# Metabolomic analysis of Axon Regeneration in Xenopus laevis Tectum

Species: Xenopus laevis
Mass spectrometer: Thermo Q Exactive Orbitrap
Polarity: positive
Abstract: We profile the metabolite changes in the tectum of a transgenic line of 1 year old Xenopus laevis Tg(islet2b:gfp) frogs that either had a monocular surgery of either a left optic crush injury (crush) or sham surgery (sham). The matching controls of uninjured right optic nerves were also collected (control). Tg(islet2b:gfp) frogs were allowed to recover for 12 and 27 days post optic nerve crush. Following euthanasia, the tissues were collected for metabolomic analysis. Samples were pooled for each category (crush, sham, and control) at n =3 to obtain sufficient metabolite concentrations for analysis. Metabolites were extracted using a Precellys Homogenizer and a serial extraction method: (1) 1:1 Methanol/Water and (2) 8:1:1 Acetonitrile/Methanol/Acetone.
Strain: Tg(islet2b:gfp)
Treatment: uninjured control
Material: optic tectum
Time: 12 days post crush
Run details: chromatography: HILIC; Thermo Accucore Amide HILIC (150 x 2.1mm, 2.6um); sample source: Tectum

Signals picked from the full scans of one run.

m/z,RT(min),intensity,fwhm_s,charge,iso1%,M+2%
763.377,1.56,4.2e4,4,-,-,-
391.193,1.56,4.2e4,5,-,-,-
387.086,1.56,4.2e4,6,-,-,-
327.200,1.56,4.2e4,6,-,-,-
479.358,1.56,4.2e4,6,-,-,-
347.166,1.56,4.2e4,6,-,-,-
445.312,1.56,4.1e4,5,-,-,-
473.343,1.56,4.1e4,5,-,-,-
129.138,1.56,4.0e4,5,-,-,-
652.409,1.56,4.0e4,6,-,-,-
659.581,1.56,4.0e4,6,-,-,-
534.310,1.56,4.0e4,6,-,-,-
666.389,1.56,3.7e4,6,-,-,-
517.369,1.56,3.7e4,7,-,-,-
574.909,1.56,3.7e4,3,-,-,-
499.221,1.56,3.6e4,7,-,-,-
527.433,1.56,3.6e4,6,-,-,-
669.416,1.56,3.5e4,6,-,-,-
277.077,1.56,3.4e4,5,-,-,-
830.500,1.56,3.4e4,6,-,-,-
506.323,1.56,3.4e4,6,-,-,-
155.154,1.56,3.3e4,6,-,-,-
254.283,1.56,3.3e4,5,-,-,-
259.114,1.56,3.3e4,5,-,-,-
399.307,1.56,3.3e4,6,-,-,-
703.377,1.56,3.3e4,8,-,-,-
89.060,1.56,3.3e4,5,-,-,-
481.260,1.58,4.4e5,5,1,20,-
597.338,1.58,1.6e5,5,1,29,-
631.299,1.58,1.4e5,5,1,31,34
537.338,1.58,1.2e5,5,-,-,-
641.364,1.58,1.2e5,5,1,29,-
675.325,1.58,1.2e5,5,-,-,-
685.390,1.58,9.3e4,5,-,-,-
504.336,1.58,7.2e4,7,-,-,-
115.123,1.58,7.0e4,5,-,-,-
625.390,1.58,7.0e4,5,-,-,-
608.383,1.58,6.9e4,5,-,-,-
547.359,1.58,6.7e4,5,-,-,-
719.351,1.58,6.7e4,5,-,-,-
519.328,1.58,5.6e4,7,-,-,-
591.385,1.58,5.5e4,7,-,-,-
659.351,1.58,5.3e4,6,-,-,-
401.286,1.58,4.8e4,6,-,-,-
531.385,1.58,4.7e4,6,-,-,-
451.192,1.58,4.5e4,5,-,-,-
533.343,1.58,4.4e4,5,-,-,-
529.270,1.58,4.2e4,10,-,-,-
363.140,1.58,4.0e4,5,-,-,-
629.313,1.58,3.9e4,5,-,-,-
342.101,1.58,3.8e4,7,-,-,-
405.260,1.58,3.6e4,6,-,-,-
621.395,1.58,3.6e4,7,-,-,-
547.380,1.58,3.5e4,5,-,-,-
545.244,1.58,3.5e4,4,-,-,-
132.003,1.62,1.0e5,4,-,-,-
146.018,1.62,4.0e4,8,-,-,-
206.082,1.67,2.2e5,5,-,-,-
180.058,1.67,2.0e5,5,-,-,-
134.079,1.67,5.6e4,5,-,-,-
88.112,1.70,4.2e5,6,1,5,-
156.042,1.70,3.4e4,5,-,-,-
69.045,1.83,4.4e5,4,-,-,-
349.182,1.84,4.7e5,6,-,-,-
282.315,1.84,4.3e5,6,-,-,-
541.260,1.84,4.1e5,6,1,30,-
273.166,1.84,3.4e5,6,-,-,-
321.130,1.84,3.4e5,4,-,-,-
144.982,1.84,3.2e5,15,-,-,-
263.088,1.84,2.8e5,6,-,-,-
585.286,1.84,2.6e5,6,1,26,-
525.286,1.84,2.6e5,7,-,-,-
483.164,1.84,2.3e5,4,1,25,-
277.104,1.84,2.0e5,5,-,-,-
119.085,1.84,1.8e5,3,-,-,-
342.335,1.84,1.6e5,6,-,-,-
522.337,1.84,1.3e5,5,-,-,-
312.288,1.84,1.3e5,7,-,-,-
460.310,1.84,1.3e5,5,-,-,-
359.221,1.84,1.2e5,5,-,-,-
474.289,1.84,1.2e5,6,-,-,-
296.294,1.84,1.1e5,4,-,-,-
597.338,1.84,1.1e5,5,-,-,-
153.138,1.84,1.0e5,14,-,-,-
553.312,1.84,1.0e5,6,-,-,-
570.456,1.84,9.3e4,7,-,-,-
498.398,1.84,9.0e4,5,-,-,-
478.310,1.84,8.3e4,15,-,-,-
512.414,1.84,7.6e4,7,-,-,-
245.110,1.84,7.5e4,28,-,-,-
560.325,1.84,7.5e4,18,-,-,-
614.482,1.84,7.4e4,12,-,-,-
160.133,1.84,7.2e4,8,-,-,-
196.107,1.84,7.2e4,16,-,-,-
556.440,1.84,7.0e4,5,-,-,-
434.284,1.84,6.6e4,7,-,-,-
462.240,1.84,6.0e4,5,-,-,-
329.235,1.84,6.0e4,19,-,-,-
284.319,1.84,5.9e4,10,-,-,-
495.089,1.84,5.9e4,9,-,-,-
483.247,1.84,5.8e4,6,-,-,-
340.320,1.84,5.7e4,6,-,-,-
516.388,1.84,5.6e4,6,-,-,-
441.412,1.84,5.3e4,6,-,-,-
569.343,1.84,5.1e4,6,-,-,-
229.271,1.84,5.1e4,6,-,-,-
371.091,1.84,5.0e4,6,-,-,-
516.300,1.84,5.0e4,5,-,-,-
75.094,1.84,5.0e4,16,-,-,-
138.091,1.84,4.6e4,7,-,-,-
87.707,1.84,4.5e4,6,-,-,-
382.366,1.84,4.4e4,7,-,-,-
666.388,1.84,4.3e4,6,-,-,-
121.039,1.84,4.2e4,5,-,-,-
272.294,1.84,4.2e4,4,-,-,-
600.466,1.84,4.0e4,6,-,-,-
571.299,1.84,4.0e4,4,-,-,-
789.390,1.84,3.9e4,6,-,-,-
146.980,1.86,1.5e5,14,-,-,-
135.079,1.86,4.6e4,6,-,-,-
193.133,1.86,4.3e4,8,-,-,-
106.086,1.88,3.4e5,29,-,-,-
138.122,1.90,5.1e5,30,-,-,-
100.039,1.91,2.7e5,191,-,-,-
122.081,1.91,2.2e5,42,-,-,-
119.085,1.91,1.4e5,6,-,-,-
332.318,1.91,9.0e4,14,-,-,-
179.148,1.91,8.6e4,7,-,-,-
85.040,1.91,5.0e4,21,-,-,-
211.136,1.91,3.3e4,9,-,-,-
83.053,1.93,1.3e5,8,-,-,-
481.260,1.95,1.5e5,13,-,-,-
322.294,1.95,1.3e5,48,-,-,-
219.094,1.95,1.2e5,7,-,-,-
680.478,1.95,1.0e5,9,1,45,-
440.356,1.95,6.3e4,8,-,-,-
384.309,1.95,4.1e4,14,-,-,-
488.356,1.97,5.2e5,6,1,24,-
118.123,1.97,5.1e5,20,-,-,-
336.236,1.97,5.1e5,5,-,-,-
388.392,1.97,4.7e5,9,1,32,-
654.395,1.97,4.2e5,6,-,-,-
305.156,1.97,3.9e5,5,-,-,-
199.001,1.97,3.8e5,35,-,-,-
261.130,1.97,3.8e5,5,-,-,-
328.232,1.97,3.6e5,7,-,-,-
432.236,1.97,3.4e5,5,1,19,-
362.368,1.97,3.2e5,6,-,-,-
119.085,1.97,3.1e5,5,-,-,-
282.315,1.97,2.9e5,5,-,-,-
167.154,1.97,2.9e5,5,-,-,-
349.182,1.97,2.5e5,5,-,-,-
393.284,1.97,2.5e5,6,-,-,-
698.422,1.97,2.4e5,6,-,-,-
497.234,1.97,2.4e5,4,-,-,-
429.371,1.97,2.2e5,6,-,-,-
233.200,1.97,2.2e5,6,-,-,-
541.260,1.97,2.2e5,5,-,-,-
353.144,1.97,2.2e5,6,-,-,-
453.208,1.97,2.1e5,5,-,-,-
365.156,1.97,2.1e5,10,-,-,-
708.509,1.97,2.1e5,7,1,48,-
409.182,1.97,2.1e5,7,-,-,-
366.291,1.97,2.0e5,6,-,-,-
179.063,1.97,2.0e5,15,-,-,-
244.190,1.97,2.0e5,10,-,-,-
353.184,1.97,2.0e5,5,-,-,-
148.096,1.97,2.0e5,81,-,-,-
393.208,1.97,1.9e5,4,-,-,-
372.258,1.97,1.9e5,6,-,-,-
369.350,1.97,1.9e5,6,1,36,-
196.205,1.97,1.8e5,15,-,-,-
332.340,1.97,1.8e5,7,-,-,-
330.314,1.97,1.8e5,6,-,-,-
342.211,1.97,1.7e5,6,-,-,-
394.351,1.97,1.7e5,6,-,-,-
220.090,1.97,1.7e5,9,-,-,-
399.249,1.97,1.7e5,14,1,34,-
585.286,1.97,1.6e5,7,-,-,-
350.325,1.97,1.6e5,47,-,-,-
284.338,1.97,1.6e5,6,-,-,-
525.286,1.97,1.5e5,5,-,-,-
440.408,1.97,1.5e5,5,-,-,-
574.909,1.97,1.4e5,6,-,-,-
283.174,1.97,1.4e5,5,-,-,-
444.307,1.97,1.4e5,12,-,-,-
420.330,1.97,1.4e5,65,-,-,-
284.322,1.97,1.4e5,6,-,-,-
612.366,1.97,1.4e5,5,-,-,-
284.323,1.97,1.3e5,9,-,-,-
116.071,1.97,1.3e5,49,-,-,-
203.175,1.97,1.3e5,8,-,-,-
224.185,1.97,1.2e5,17,-,-,-
256.262,1.97,1.2e5,5,-,-,-
386.237,1.97,1.2e5,6,-,-,-
430.242,1.97,1.2e5,6,-,-,-
480.288,1.97,1.2e5,7,-,-,-
410.346,1.97,1.2e5,12,-,-,-
285.289,1.97,1.2e5,7,-,-,-
445.334,1.97,1.2e5,5,-,-,-
240.027,1.97,1.1e5,13,-,-,-
312.288,1.97,1.1e5,5,-,-,-
424.362,1.97,1.1e5,5,-,-,-
277.104,1.97,1.1e5,12,-,-,-
295.087,1.97,1.1e5,5,-,-,-
648.378,1.97,1.1e5,14,-,-,-
285.327,1.97,1.1e5,8,-,-,-
536.611,1.97,1.1e5,19,-,-,-
277.113,1.97,1.0e5,5,-,-,-
436.262,1.97,1.0e5,6,-,-,-
390.239,1.97,9.9e4,10,-,-,-
220.205,1.97,9.8e4,31,-,-,-
526.429,1.97,9.6e4,8,-,-,-
430.263,1.97,9.3e4,8,-,-,-
416.284,1.97,9.3e4,8,-,-,-
366.320,1.97,9.0e4,5,-,-,-
518.315,1.97,9.0e4,6,-,-,-
359.221,1.97,8.9e4,7,-,-,-
401.308,1.97,8.6e4,6,-,-,-
508.580,1.97,8.2e4,5,-,-,-
364.341,1.97,8.2e4,45,-,-,-
591.935,1.97,7.6e4,15,-,-,-
203.995,1.97,7.5e4,15,-,-,-
594.295,1.97,6.7e4,9,-,-,-
537.614,1.97,6.6e4,10,-,-,-
342.263,1.97,6.6e4,15,-,-,-
592.388,1.97,6.4e4,8,-,-,-
435.269,1.97,6.1e4,13,-,-,-
562.341,1.97,6.1e4,15,-,-,-
796.538,1.97,6.0e4,14,-,-,-
242.022,1.97,5.9e4,7,-,-,-
484.382,1.97,5.7e4,13,-,-,-
335.340,1.97,5.5e4,13,-,-,-
743.450,1.97,5.4e4,16,-,-,-
774.606,1.97,5.2e4,16,-,-,-
578.904,1.97,5.1e4,7,-,-,-
89.060,1.97,5.0e4,10,-,-,-
358.257,1.97,5.0e4,16,-,-,-
128.107,1.97,4.8e4,14,-,-,-
117.102,1.97,4.3e4,10,-,-,-
372.357,1.97,4.2e4,8,-,-,-
250.200,1.98,5.0e5,55,-,-,-
123.055,1.98,2.5e5,49,-,-,-
233.174,1.98,1.8e5,88,-,-,-
139.050,1.98,1.8e5,6,-,-,-
180.087,1.98,1.7e5,6,-,-,-
332.320,1.98,1.7e5,7,-,-,-
336.310,1.98,1.6e5,49,-,-,-
168.065,1.98,1.4e5,6,-,-,-
299.120,1.98,1.3e5,9,-,-,-
328.138,1.98,1.2e5,5,-,-,-
330.226,1.98,1.0e5,14,-,-,-
332.338,1.98,9.8e4,7,-,-,-
278.232,1.98,9.8e4,7,-,-,-
692.404,1.98,8.8e4,7,-,-,-
336.242,1.98,8.6e4,14,-,-,-
604.351,1.98,8.4e4,9,-,-,-
193.143,1.98,6.9e4,18,-,-,-
166.086,1.98,6.8e4,27,-,-,-
87.705,1.98,6.8e4,14,-,-,-
168.076,1.98,6.4e4,22,-,-,-
327.299,1.98,5.7e4,13,-,-,-
448.361,1.98,5.4e4,14,-,-,-
171.149,1.98,5.4e4,19,-,-,-
297.245,1.98,5.3e4,14,-,-,-
378.356,1.98,5.0e4,18,-,-,-
229.271,1.98,4.8e4,10,-,-,-
83.068,2.00,1.2e5,7,-,-,-
120.081,2.00,6.8e4,17,-,-,-
165.078,2.00,4.6e4,9,-,-,-
164.040,2.00,4.4e4,21,-,-,-
83.081,2.02,1.1e5,20,-,-,-
100.076,2.02,7.7e4,24,-,-,-
76.076,2.02,6.9e4,10,-,-,-
211.136,2.02,5.8e4,24,-,-,-
304.247,2.02,4.4e4,17,-,-,-
160.096,2.05,8.9e4,30,-,-,-
115.087,2.07,4.6e4,13,-,-,-
305.156,2.09,4.2e5,4,-,-,-
261.130,2.09,3.9e5,4,-,-,-
282.315,2.09,3.6e5,4,-,-,-
167.154,2.09,3.4e5,4,-,-,-
349.182,2.09,2.6e5,5,-,-,-
321.130,2.09,2.0e5,5,-,-,-
157.097,2.09,1.3e5,30,-,-,-
79.042,2.09,1.1e5,191,-,-,-
85.067,2.09,9.7e4,89,-,-,-
168.113,2.09,9.3e4,26,-,-,-
362.246,2.09,8.3e4,13,-,-,-
266.195,2.09,6.6e4,30,-,-,-
112.051,2.09,6.2e4,21,-,-,-
226.128,2.09,5.5e4,16,-,-,-
150.066,2.09,5.3e4,16,-,-,-
87.710,2.09,4.8e4,7,-,-,-
162.112,2.09,4.3e4,5,-,-,-
238.128,2.12,8.3e4,43,-,-,-
179.148,2.12,4.8e4,7,-,-,-
190.143,2.12,4.0e4,8,-,-,-
164.091,2.14,1.0e5,37,-,-,-
166.107,2.14,9.2e4,43,-,-,-
119.144,2.14,5.2e4,26,-,-,-
484.167,2.14,3.4e4,10,-,-,-
115.050,2.16,4.3e4,10,-,-,-
83.076,2.18,5.7e4,12,-,-,-
271.115,2.18,3.8e4,15,-,-,-
328.232,2.19,5.1e5,5,-,-,-
444.330,2.19,5.0e5,5,1,26,-
521.334,2.19,4.8e5,5,-,-,-
282.315,2.19,4.5e5,3,-,-,-
620.435,2.19,4.3e5,6,1,39,-
698.422,2.19,3.2e5,5,1,29,-
366.291,2.19,3.2e5,5,-,-,-
453.208,2.19,3.2e5,3,-,-,-
434.265,2.19,3.0e5,12,-,-,-
400.304,2.19,3.0e5,12,-,-,-
314.304,2.19,2.9e5,5,-,-,-
182.190,2.19,2.9e5,13,-,-,-
429.371,2.19,2.8e5,4,-,-,-
585.286,2.19,2.7e5,3,-,-,-
393.284,2.19,2.7e5,6,-,-,-
254.159,2.19,2.6e5,41,-,-,-
524.314,2.19,2.2e5,6,-,-,-
437.234,2.19,2.1e5,4,-,-,-
742.447,2.19,2.0e5,5,-,-,-
270.278,2.19,1.9e5,5,-,-,-
472.362,2.19,1.9e5,5,-,-,-
155.154,2.19,1.8e5,4,-,-,-
322.134,2.19,1.7e5,14,-,-,-
438.377,2.19,1.7e5,5,-,-,-
338.260,2.19,1.6e5,5,-,-,-
480.288,2.19,1.5e5,5,-,-,-
462.296,2.19,1.5e5,5,-,-,-
326.252,2.19,1.3e5,13,-,-,-
291.215,2.19,1.3e5,28,-,-,-
786.474,2.19,1.3e5,6,-,-,-
506.323,2.19,1.2e5,8,-,-,-
228.231,2.19,1.2e5,15,-,-,-
380.336,2.19,1.2e5,5,-,-,-
424.362,2.19,1.2e5,5,-,-,-
280.190,2.19,1.1e5,12,-,-,-
328.195,2.19,1.1e5,5,-,-,-
550.264,2.19,1.0e5,20,-,-,-
175.096,2.19,9.8e4,27,-,-,-
178.122,2.19,9.7e4,31,-,-,-
164.143,2.19,9.6e4,43,-,-,-
192.122,2.19,9.4e4,6,-,-,-
220.117,2.19,9.2e4,43,-,-,-
107.060,2.19,9.1e4,170,-,-,-
269.214,2.19,8.9e4,12,-,-,-
468.388,2.19,8.2e4,16,-,-,-
299.268,2.19,7.9e4,27,-,-,-
174.185,2.19,7.5e4,8,-,-,-
394.322,2.19,6.8e4,16,-,-,-
418.270,2.19,6.5e4,23,-,-,-
354.408,2.21,5.2e5,12,-,-,-
388.392,2.21,5.2e5,5,1,30,-
610.370,2.21,5.1e5,12,1,37,32
167.154,2.21,5.0e5,4,-,-,-
349.182,2.21,5.0e5,3,-,-,-
239.148,2.21,4.9e5,5,-,-,-
139.123,2.21,4.9e5,4,-,-,-
326.377,2.21,4.6e5,5,1,29,-
330.314,2.21,4.5e5,3,-,-,-
365.156,2.21,4.2e5,3,-,-,-
111.092,2.21,4.0e5,18,-,-,-
263.088,2.21,3.9e5,3,-,-,-
478.291,2.21,3.9e5,13,-,-,-
409.182,2.21,3.9e5,3,-,-,-
599.388,2.21,3.9e5,12,1,41,-
345.230,2.21,3.7e5,4,-,-,-
376.356,2.21,3.5e5,5,-,-,-
273.166,2.21,3.4e5,4,-,-,-
433.282,2.21,3.4e5,5,-,-,-
421.316,2.21,3.4e5,5,1,25,-
116.107,2.21,3.4e5,8,-,-,-
173.107,2.21,3.4e5,19,-,-,-
353.144,2.21,3.3e5,4,-,-,-
296.242,2.21,3.2e5,25,-,-,-
320.288,2.21,3.2e5,5,-,-,-
393.208,2.21,3.2e5,4,-,-,-
629.312,2.21,3.2e5,4,-,-,-
654.396,2.21,3.2e5,12,1,48,30
137.058,2.21,3.1e5,13,-,-,-
91.054,2.21,3.1e5,5,-,-,-
233.200,2.21,2.9e5,4,-,-,-
321.130,2.21,2.9e5,4,-,-,-
158.153,2.21,2.8e5,5,-,-,-
312.288,2.21,2.8e5,4,-,-,-
541.260,2.21,2.8e5,6,-,-,-
664.461,2.21,2.6e5,12,1,48,-
203.175,2.21,2.5e5,5,-,-,-
114.128,2.21,2.5e5,13,-,-,-
277.104,2.21,2.3e5,9,-,-,-
369.427,2.21,2.1e5,12,-,-,-
708.487,2.21,2.0e5,5,1,33,-
206.102,2.21,2.0e5,76,-,-,-
342.211,2.21,1.8e5,4,-,-,-
319.294,2.21,1.7e5,5,-,-,-
160.133,2.21,1.7e5,4,-,-,-
119.118,2.21,1.6e5,4,-,-,-
